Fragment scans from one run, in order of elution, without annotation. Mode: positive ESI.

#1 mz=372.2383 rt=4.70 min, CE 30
**dominant, > 70 %** 88.112
**minor, 10–30 %** 317.576,189.815,164.706,121.448,113.681,51.519

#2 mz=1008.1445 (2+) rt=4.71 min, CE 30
**dominant, > 70 %** 1008.146
**major, 30–70 %** 216.123,184.169
**minor, 10–30 %** 499.300,485.286,385.270,367.259,298.201,285.181,202.107,166.159
**trace, ≤ 10 %** 1051.639,1009.649,901.589,858.050,857.550,801.034,284.185

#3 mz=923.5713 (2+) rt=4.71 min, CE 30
**dominant, > 70 %** 216.123
**major, 30–70 %** 923.573,298.201
**minor, 10–30 %** 1549.934,1548.944,1265.769,816.511,782.478,715.955,581.384,533.330,499.301,485.288,391.744,285.181,217.127,202.107,166.159

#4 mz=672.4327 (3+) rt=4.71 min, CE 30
**dominant, > 70 %** 672.434
**major, 30–70 %** 485.285,216.123,202.107
**minor, 10–30 %** 869.556,868.552,860.051,601.395,534.351,533.835,533.335,476.820,476.317,426.276,325.723,285.183,284.185,184.170

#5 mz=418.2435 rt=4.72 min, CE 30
**dominant, > 70 %** 88.112
**major, 30–70 %** 398.015,362.183,59.060
**minor, 10–30 %** 102.128

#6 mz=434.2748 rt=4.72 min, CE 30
**dominant, > 70 %** 88.112
**major, 30–70 %** 401.721,286.198,101.059,74.097,59.060

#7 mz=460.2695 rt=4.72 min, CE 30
**dominant, > 70 %** 119.085,88.112
**major, 30–70 %** 135.081,102.128,74.096

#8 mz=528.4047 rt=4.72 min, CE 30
**dominant, > 70 %** 88.112
**major, 30–70 %** 59.060
**minor, 10–30 %** 397.740,145.289

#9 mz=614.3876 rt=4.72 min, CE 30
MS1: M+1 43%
**dominant, > 70 %** 133.086,89.060
**major, 30–70 %** 403.438,177.111,119.085,88.112

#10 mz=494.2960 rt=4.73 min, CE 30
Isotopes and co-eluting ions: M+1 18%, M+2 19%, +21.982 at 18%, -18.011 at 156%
**dominant, > 70 %** 88.112
**major, 30–70 %** 243.547

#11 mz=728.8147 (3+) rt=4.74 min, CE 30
**dominant, > 70 %** 728.815
**major, 30–70 %** 476.316,184.170
**minor, 10–30 %** 1152.737,1151.734,868.549,695.450,629.088,628.753,628.418,617.905,517.354,476.821,375.767,334.729,325.723,202.108,184.074

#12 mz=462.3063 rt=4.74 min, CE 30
**dominant, > 70 %** 102.128,88.112,59.060
**major, 30–70 %** 202.108,127.013

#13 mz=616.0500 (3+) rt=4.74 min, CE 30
**dominant, > 70 %** 216.123
**major, 30–70 %** 616.051,391.743
**minor, 10–30 %** 982.583,774.978,699.405,567.359,545.015,544.679,533.334,485.284,432.784,325.723,298.201,285.184,284.683,284.186,202.108

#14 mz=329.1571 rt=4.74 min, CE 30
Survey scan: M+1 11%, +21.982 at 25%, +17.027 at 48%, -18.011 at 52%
**dominant, > 70 %** 329.155,139.761,98.727,95.664,86.430,80.065,69.730

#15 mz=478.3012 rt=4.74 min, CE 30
**dominant, > 70 %** 88.112
**trace, ≤ 10 %** 233.979,131.301,59.060

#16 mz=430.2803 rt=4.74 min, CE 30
**dominant, > 70 %** 88.112
**major, 30–70 %** 316.105,95.883
**minor, 10–30 %** 102.127

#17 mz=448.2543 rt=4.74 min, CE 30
**dominant, > 70 %** 88.112
**minor, 10–30 %** 423.962,137.153,82.175,75.847,69.362,52.237,51.131

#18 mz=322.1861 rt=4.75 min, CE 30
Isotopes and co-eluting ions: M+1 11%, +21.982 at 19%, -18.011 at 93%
**dominant, > 70 %** 129.166,111.080
**major, 30–70 %** 229.394,223.709,138.245,85.030,57.777,52.877,50.317

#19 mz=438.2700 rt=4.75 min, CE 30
**dominant, > 70 %** 304.918,239.148,133.085,81.070
**major, 30–70 %** 271.114,258.728,72.966

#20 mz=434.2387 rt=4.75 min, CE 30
**dominant, > 70 %** 88.112
**major, 30–70 %** 342.842,279.843,243.210,184.074,169.087,95.988,74.096

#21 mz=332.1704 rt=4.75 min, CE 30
**dominant, > 70 %** 287.018,167.108,164.956,88.112
**major, 30–70 %** 217.015,170.031

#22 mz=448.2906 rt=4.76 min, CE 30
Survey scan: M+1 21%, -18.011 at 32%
**dominant, > 70 %** 88.112
**major, 30–70 %** 59.060
**minor, 10–30 %** 154.764,115.410,106.996

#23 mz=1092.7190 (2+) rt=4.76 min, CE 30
**dominant, > 70 %** 1092.729,184.169
**minor, 10–30 %** 2002.276,1719.082,1718.083,942.630,942.127,901.589,901.088,801.038,668.449,467.353,385.271,367.259,285.181,202.108,166.159
**trace, ≤ 10 %** 1043.172

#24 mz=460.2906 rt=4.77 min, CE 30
**dominant, > 70 %** 119.086
**major, 30–70 %** 404.715,173.217,155.190,139.004,126.859,124.883,102.128,88.112,59.060

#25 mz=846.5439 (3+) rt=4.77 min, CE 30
**dominant, > 70 %** 184.073
**major, 30–70 %** 846.550
**minor, 10–30 %** 216.122
**trace, ≤ 10 %** 1265.808,1120.711,864.566,775.506,761.159,686.439,636.931,595.888,574.374,533.837,485.286,423.325,312.716,285.183,202.108

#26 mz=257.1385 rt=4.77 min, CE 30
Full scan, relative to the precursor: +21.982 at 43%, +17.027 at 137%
**dominant, > 70 %** 75.315

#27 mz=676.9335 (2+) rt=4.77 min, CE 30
**dominant, > 70 %** 658.945
**major, 30–70 %** 659.448,184.073
**minor, 10–30 %** 1152.746,1151.737,868.554,676.940,609.402,202.108,184.170,166.159
**trace, ≤ 10 %** 851.536,850.535,768.472,485.286,375.764,367.261,284.185

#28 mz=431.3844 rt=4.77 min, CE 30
**dominant, > 70 %** 88.112,59.060
**major, 30–70 %** 229.699,185.498,159.065,151.617,150.517,114.620,101.327,95.521,70.158

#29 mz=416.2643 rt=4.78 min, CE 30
**dominant, > 70 %** 88.112
**major, 30–70 %** 362.687
**minor, 10–30 %** 402.070,57.941,51.006

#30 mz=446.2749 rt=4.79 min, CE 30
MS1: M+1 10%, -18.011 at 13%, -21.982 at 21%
**dominant, > 70 %** 88.112
**major, 30–70 %** 369.945
**minor, 10–30 %** 300.197,259.861,102.128

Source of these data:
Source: Caenorhabditis elegans
MS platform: Thermo Orbitrap ID-X Tribrid
Material: whole worms (day 1 adults)
Method: positive mode lipidomics, C18
Time: day 1 adult
Medium: NGM plates with OP50, 51 mM NaCl
Genotype: osm-8(dr170) mutant
This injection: sample source: C.Elegans tissue
Project: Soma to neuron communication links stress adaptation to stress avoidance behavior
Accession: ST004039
